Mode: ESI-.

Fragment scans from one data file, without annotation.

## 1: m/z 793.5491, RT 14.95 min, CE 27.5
61.9883 , 1.00; 283.2658 , 0.49; 284.2699 , 0.49; 285.2735 , 0.29; 78.9591 , 0.27; 328.2367 , 0.21; 281.2483 , 0.19; 331.2631 , 0.17; 332.2674 , 0.16; 329.2393 , 0.16; 140.0116 , 0.15; 327.2328 , 0.13; 286.2738 , 0.13; 152.9960 , 0.12

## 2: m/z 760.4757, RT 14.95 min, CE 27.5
283.2643 , 1.00; 61.9883 , 0.84; 175.1127 , 0.64; 78.9591 , 0.44; 255.2325 , 0.40; 152.9958 , 0.30

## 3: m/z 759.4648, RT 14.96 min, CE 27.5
61.9883 , 1.00; 283.2642 , 0.91; 284.2677 , 0.61; 78.9591 , 0.35; 262.1526 , 0.23; 261.1493 , 0.19; 140.0116 , 0.17; 196.0373 , 0.16; 69.0344 , 0.15; 152.9955 , 0.15; 217.1595 , 0.13; 175.1128 , 0.13; 218.1627 , 0.10; 96.9693 , 0.10

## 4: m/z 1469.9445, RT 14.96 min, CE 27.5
644.3929 , 1.00; 283.2642 , 0.46; 181.0868 , 0.31; 645.3996 , 0.11; 137.0970 , 0.11; 480.3079 , 0.09; 163.0765 , 0.07; 196.0373 , 0.04

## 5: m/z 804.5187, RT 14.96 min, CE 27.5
61.9883 , 1.00; 283.2646 , 0.51; 101.0243 , 0.33; 78.9589 , 0.18; 152.9954 , 0.10

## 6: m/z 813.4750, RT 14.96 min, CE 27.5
61.9882 , 1.00; 101.0245 , 0.79; 283.2641 , 0.73; 284.2679 , 0.45; 78.9590 , 0.44

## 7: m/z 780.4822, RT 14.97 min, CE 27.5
283.2641 , 1.00; 61.9883 , 0.47; 78.9590 , 0.20; 152.9959 , 0.19; 255.2327 , 0.10; 281.2488 , 0.09; 282.2521 , 0.06; 134.9854 , 0.06; 256.2360 , 0.04

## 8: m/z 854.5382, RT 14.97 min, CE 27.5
283.2659 , 1.00; 61.9883 , 0.86; 284.2673 , 0.42; 78.9590 , 0.30; 327.2346 , 0.24; 328.2351 , 0.17; 140.0121 , 0.17; 66.9201 , 0.12; 171.0311 , 0.08; 119.1439 , 0.08; 510.7889 , 0.07; 146.9663 , 0.06

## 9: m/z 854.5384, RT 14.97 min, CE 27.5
283.2662 , 1.00; 284.2701 , 0.69; 61.9883 , 0.68; 78.9590 , 0.25; 327.2296 , 0.20; 328.2361 , 0.18; 229.1939 , 0.17; 631.1918 , 0.17; 225.2235 , 0.16; 353.9578 , 0.14; 201.1615 , 0.14; 93.8658 , 0.14; 216.8884 , 0.13; 400.3327 , 0.08

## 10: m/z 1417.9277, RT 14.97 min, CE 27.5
283.2652 , 1.00; 790.5336 , 0.19; 327.2325 , 0.18; 626.3813 , 0.16; 141.0557 , 0.13; 284.2682 , 0.13; 480.3107 , 0.12; 152.9960 , 0.11

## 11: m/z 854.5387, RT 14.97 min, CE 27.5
61.9884 , 1.00; 283.2648 , 0.87; 284.2697 , 0.32; 305.0546 , 0.20; 438.5134 , 0.20; 239.2611 , 0.19; 207.2481 , 0.19; 114.1434 , 0.17

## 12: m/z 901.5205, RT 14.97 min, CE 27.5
283.2643 , 1.00; 69.0964 , 0.67

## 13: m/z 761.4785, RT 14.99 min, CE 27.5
61.9883 , 1.00; 283.2647 , 0.56; 175.1126 , 0.53; 284.2679 , 0.50; 176.1161 , 0.31; 78.9590 , 0.26; 106.0424 , 0.15

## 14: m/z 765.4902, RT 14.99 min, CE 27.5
61.9883 , 1.00; 283.2641 , 0.24; 284.2673 , 0.16; 78.9590 , 0.11; 69.0344 , 0.06; 140.0123 , 0.05; 255.2328 , 0.05; 302.1837 , 0.04

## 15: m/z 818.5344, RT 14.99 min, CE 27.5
61.9883 , 1.00; 283.2657 , 0.46; 98.3338 , 0.25; 78.9590 , 0.15

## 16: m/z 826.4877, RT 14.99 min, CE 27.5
61.9883 , 1.00; 283.2645 , 0.82; 98.3348 , 0.33; 78.9590 , 0.30

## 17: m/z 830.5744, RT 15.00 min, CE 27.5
61.9883 , 1.00

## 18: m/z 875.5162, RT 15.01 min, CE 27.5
61.9883 , 1.00; 283.2659 , 0.26; 78.9590 , 0.09; 146.9655 , 0.07

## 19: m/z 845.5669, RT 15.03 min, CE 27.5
61.9883 , 1.00; 283.2638 , 0.04

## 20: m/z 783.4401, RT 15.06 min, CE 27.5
61.9883 , 1.00; 283.2634 , 0.05; 78.9590 , 0.04

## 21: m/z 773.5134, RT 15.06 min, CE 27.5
61.9883 , 1.00; 283.2655 , 0.42; 78.9591 , 0.24; 152.9960 , 0.13; 122.9855 , 0.10; 284.2683 , 0.08

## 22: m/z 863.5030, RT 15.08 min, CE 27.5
61.9883 , 1.00; 283.2648 , 0.06

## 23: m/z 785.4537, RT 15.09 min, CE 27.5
61.9883 , 1.00; 283.2645 , 0.05; 78.9590 , 0.05

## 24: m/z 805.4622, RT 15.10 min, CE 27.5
61.9883 , 1.00; 283.2644 , 0.10; 78.9590 , 0.07; 152.9958 , 0.04; 281.2487 , 0.04

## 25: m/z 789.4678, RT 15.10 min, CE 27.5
61.9883 , 1.00; 283.2659 , 0.11

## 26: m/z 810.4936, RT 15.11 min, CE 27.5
61.9883 , 1.00; 283.2643 , 0.96; 152.9959 , 0.56; 78.9590 , 0.41; 419.2572 , 0.14; 255.2329 , 0.12; 437.2643 , 0.07; 146.9657 , 0.06; 284.2685 , 0.06; 129.9756 , 0.06

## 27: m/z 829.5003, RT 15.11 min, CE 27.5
61.9883 , 1.00

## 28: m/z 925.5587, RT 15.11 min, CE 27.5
283.2661 , 1.00; 78.9588 , 0.76; 152.9958 , 0.68; 98.3365 , 0.64

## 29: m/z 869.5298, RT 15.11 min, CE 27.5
61.9883 , 1.00

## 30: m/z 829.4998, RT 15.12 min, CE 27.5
61.9883 , 1.00; 283.2639 , 0.06; 303.2330 , 0.04
